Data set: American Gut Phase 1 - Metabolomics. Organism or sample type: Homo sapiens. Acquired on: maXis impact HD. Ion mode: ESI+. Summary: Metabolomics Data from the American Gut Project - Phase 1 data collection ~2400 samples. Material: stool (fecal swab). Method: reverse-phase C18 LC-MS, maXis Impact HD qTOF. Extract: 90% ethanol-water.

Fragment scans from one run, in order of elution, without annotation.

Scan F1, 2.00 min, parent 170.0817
peakList <- data.frame(mz = c(95.049, 124.077, 141.017, 147.108, 154.048, 158.036, 160.026, 170.083),
  intensity = c(7, 6, 5, 10, 6, 9, 8, 100))

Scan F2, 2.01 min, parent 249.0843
peakList <- data.frame(mz = c(102.054, 136.059, 137.045, 179.918, 185.070, 201.115, 213.126, 227.096, 231.087, 232.096, 233.088, 233.111, 238.063, 249.086),
  intensity = c(4, 17, 16, 4, 4, 4, 4, 3, 6, 8, 5, 4, 3, 100))

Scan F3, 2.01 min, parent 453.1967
peakList <- data.frame(mz = c(84.045, 130.049, 181.098, 198.089, 208.061, 209.091, 227.103, 228.103, 294.138, 372.156, 384.150, 402.164, 420.177, 438.188),
  intensity = c(11, 10, 9, 7, 11, 16, 100, 16, 8, 39, 7, 22, 17, 10))

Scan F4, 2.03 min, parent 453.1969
peakList <- data.frame(mz = c(116.066, 130.064, 181.099, 209.092, 227.103, 228.105, 230.117, 249.093, 264.125, 294.150, 372.159, 402.158, 420.177, 438.192),
  intensity = c(10, 5, 11, 13, 100, 13, 6, 5, 10, 8, 13, 16, 20, 7))

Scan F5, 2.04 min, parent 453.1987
peakList <- data.frame(mz = c(116.071, 132.081, 181.099, 198.095, 209.093, 211.107, 227.103, 228.103, 230.118, 264.124, 372.158, 402.163, 420.170, 438.185),
  intensity = c(14, 3, 6, 4, 8, 4, 100, 20, 4, 8, 9, 10, 11, 6))

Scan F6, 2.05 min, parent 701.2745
peakList <- data.frame(mz = c(152.029, 181.093, 227.098, 231.092, 249.085, 250.059, 250.091, 261.162, 276.079, 369.757, 473.135, 475.179, 476.185, 477.180),
  intensity = c(2, 6, 5, 3, 100, 3, 10, 3, 2, 2, 3, 63, 20, 5))

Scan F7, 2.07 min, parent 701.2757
peakList <- data.frame(mz = c(169.033, 214.060, 227.106, 228.104, 249.085, 250.088, 251.091, 267.086, 276.071, 475.178, 476.183, 477.197, 478.164, 644.012),
  intensity = c(2, 3, 4, 2, 100, 14, 3, 3, 2, 57, 13, 6, 2, 2))

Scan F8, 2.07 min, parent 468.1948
peakList <- data.frame(mz = c(75.025, 116.064, 221.123, 227.100, 229.118, 240.085, 241.087, 242.050, 242.099, 243.104, 249.082, 250.089, 250.110, 466.207),
  intensity = c(3, 3, 4, 16, 3, 22, 5, 5, 100, 5, 3, 5, 3, 3))

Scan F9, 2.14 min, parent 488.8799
peakList <- data.frame(mz = c(182.049, 193.062, 194.048, 202.111, 233.857, 235.071, 236.072, 237.075, 310.126, 325.194, 328.134, 361.976, 393.986, 487.145),
  intensity = c(2, 24, 4, 2, 2, 100, 12, 3, 2, 2, 2, 3, 3, 2))

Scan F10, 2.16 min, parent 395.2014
peakList <- data.frame(mz = c(86.059, 132.103, 136.076, 184.063, 200.093, 258.156, 293.146, 311.161, 312.161, 341.175, 359.183, 377.192, 378.189, 395.203),
  intensity = c(7, 13, 7, 11, 13, 8, 7, 100, 13, 16, 30, 47, 13, 45))

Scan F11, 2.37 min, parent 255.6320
peakList <- data.frame(mz = c(85.028, 89.059, 110.070, 133.087, 151.099, 164.103, 177.111, 178.100, 190.122, 192.100, 210.124, 236.132, 239.149, 240.153),
  intensity = c(2, 20, 2, 12, 3, 3, 7, 3, 2, 2, 2, 2, 100, 5))

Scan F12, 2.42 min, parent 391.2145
peakList <- data.frame(mz = c(116.070, 164.106, 212.128, 213.133, 229.154, 230.139, 231.142, 242.103, 248.148, 307.166, 355.187, 356.189, 373.198, 374.200),
  intensity = c(6, 7, 16, 4, 14, 100, 11, 5, 14, 29, 80, 12, 59, 9))
